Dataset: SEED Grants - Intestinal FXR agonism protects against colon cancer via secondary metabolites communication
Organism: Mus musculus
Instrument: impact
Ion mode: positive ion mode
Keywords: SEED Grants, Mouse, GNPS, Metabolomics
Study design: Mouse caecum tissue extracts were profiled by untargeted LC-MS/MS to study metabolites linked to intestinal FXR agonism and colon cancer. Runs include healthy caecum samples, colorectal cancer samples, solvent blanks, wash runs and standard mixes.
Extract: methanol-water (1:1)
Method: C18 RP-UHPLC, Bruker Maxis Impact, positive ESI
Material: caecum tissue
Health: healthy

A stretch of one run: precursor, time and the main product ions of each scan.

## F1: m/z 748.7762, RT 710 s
m/z	Int. [%]
117.090	100
175.131	80
233.173	65
380.246	49
447.292	51
491.320	60
505.333	77
525.353	60
554.368	52
561.363	53
605.402	49
621.418	53
679.456	80
737.498	67

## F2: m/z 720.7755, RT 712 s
m/z	Int. [%]
175.132	88
233.175	59
389.251	85
409.266	53
438.289	66
447.289	91
467.307	95
496.330	90
505.333	96
525.848	53
554.370	62
563.377	95
621.415	100
679.455	93

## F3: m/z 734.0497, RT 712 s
m/z	Int. [%]
117.090	67
175.132	100
233.173	96
389.248	51
447.290	90
496.326	56
505.333	79
554.367	53
563.378	84
583.390	49
612.409	41
621.415	74
641.438	41
679.460	85

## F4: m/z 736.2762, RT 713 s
m/z	Int. [%]
175.132	94
233.174	66
389.251	69
409.266	67
438.288	64
447.293	87
467.309	77
496.328	62
505.333	100
525.351	67
554.371	64
563.376	84
621.416	68
679.458	76

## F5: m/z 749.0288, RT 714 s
m/z	Int. [%]
115.075	60
117.090	68
157.122	73
175.132	100
233.174	81
389.252	59
433.275	63
447.294	89
505.334	53
563.370	75
583.387	55
621.422	78
641.434	56
737.503	58

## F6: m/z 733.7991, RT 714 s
m/z	Int. [%]
117.090	79
175.133	72
233.174	88
389.249	52
447.293	76
467.307	52
496.327	44
505.337	94
554.369	46
563.378	87
583.394	46
621.417	94
641.437	43
679.460	100

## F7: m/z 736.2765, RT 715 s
m/z	Int. [%]
117.090	93
175.133	93
233.174	84
438.288	95
447.294	100
467.309	79
496.326	89
505.335	100
525.350	72
563.377	70
583.388	78
612.410	73
621.419	78
679.460	91

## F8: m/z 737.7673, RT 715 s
m/z	Int. [%]
117.091	64
175.133	83
389.249	72
438.286	71
447.293	98
467.309	97
496.329	85
505.335	100
525.350	60
554.369	80
563.378	91
612.413	60
621.417	85
679.460	84

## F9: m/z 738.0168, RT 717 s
m/z	Int. [%]
389.250	72
409.267	87
438.287	84
447.293	94
467.307	79
496.328	93
505.335	98
525.349	84
554.373	74
563.376	100
583.392	72
621.419	85
641.435	72
679.461	83

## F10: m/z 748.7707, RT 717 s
m/z	Int. [%]
117.089	41
175.132	100
233.174	66
389.248	42
409.266	39
438.290	43
447.293	52
554.372	52
563.373	41
583.393	55
612.409	37
621.418	57
679.462	66
737.502	48

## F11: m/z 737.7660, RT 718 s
m/z	Int. [%]
233.175	70
389.251	73
409.266	62
438.287	100
447.292	89
467.305	67
496.327	85
505.332	100
525.352	75
554.369	77
563.374	87
583.389	96
621.417	85
679.459	90

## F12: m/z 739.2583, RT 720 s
m/z	Int. [%]
380.246	56
409.267	64
438.288	77
447.293	75
467.309	62
496.330	75
505.335	74
525.349	62
554.370	71
583.391	84
612.415	71
641.435	57
737.503	69
739.257	100

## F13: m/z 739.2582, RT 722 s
m/z	Int. [%]
409.267	68
438.287	65
447.292	60
467.307	79
496.331	70
525.351	83
554.370	86
554.871	51
583.392	54
612.413	59
641.436	51
679.462	51
737.499	59
739.257	100

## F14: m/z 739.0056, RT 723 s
m/z	Int. [%]
409.266	26
438.287	40
447.291	25
467.310	29
496.329	33
525.348	34
554.370	35
583.391	31
612.411	24
612.914	22
641.433	24
670.452	23
737.500	25
739.004	100

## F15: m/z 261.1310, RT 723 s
m/z	Int. [%]
120.066	7
122.979	6
132.057	6
148.085	7
152.985	6
159.079	6
172.117	5
173.097	5
175.094	8
202.989	7
215.138	7
224.282	9
261.131	100

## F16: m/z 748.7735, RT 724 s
m/z	Int. [%]
233.171	81
389.250	91
438.286	100
447.291	99
460.300	89
467.311	94
496.328	99
505.332	98
525.351	84
547.362	80
583.896	78
641.431	77
723.490	96
737.502	92

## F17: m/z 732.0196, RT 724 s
m/z	Int. [%]
117.090	83
175.133	90
233.174	79
389.251	84
438.290	42
447.291	82
467.311	70
496.330	73
505.334	100
525.350	58
563.377	73
612.413	50
621.417	79
679.459	81

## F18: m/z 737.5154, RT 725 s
m/z	Int. [%]
380.245	54
409.266	82
438.286	81
447.291	60
467.307	83
496.328	86
525.349	100
525.851	52
554.370	85
583.393	77
583.895	58
612.414	72
641.432	62
699.475	52

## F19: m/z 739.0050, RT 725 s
m/z	Int. [%]
409.267	15
438.287	14
447.292	12
467.308	18
496.329	18
525.351	16
554.369	16
583.393	18
583.893	12
612.413	15
641.433	13
670.454	12
737.501	13
739.005	100

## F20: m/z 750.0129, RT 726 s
m/z	Int. [%]
373.237	6
389.254	6
409.269	7
438.282	7
447.285	7
467.308	9
496.832	6
525.354	9
554.873	9
576.383	10
583.393	10
612.416	6
641.427	6
750.012	100

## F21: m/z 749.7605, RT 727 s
m/z	Int. [%]
352.798	4
409.770	4
435.284	4
447.290	4
473.967	4
496.325	5
496.836	3
505.337	3
640.423	4
641.936	6
679.450	3
738.994	3
746.014	5
749.758	100

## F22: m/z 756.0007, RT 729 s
m/z	Int. [%]
200.950	6
226.950	22
362.918	5
738.502	65
738.752	100
739.005	71
739.254	60
739.506	26
739.753	16
742.292	5
752.770	6
753.020	6
753.268	8
754.018	7

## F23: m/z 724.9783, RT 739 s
m/z	Int. [%]
582.024	11
602.016	8
637.949	5
681.956	12
683.954	20
684.953	5
685.950	11
701.961	100
702.968	14
703.958	39
704.957	7
711.952	21

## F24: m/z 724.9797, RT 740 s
m/z	Int. [%]
582.019	10
602.021	5
681.956	9
683.953	18
685.942	7
701.961	100
702.961	11
703.957	42
704.962	4
711.961	11
713.954	7
724.976	5
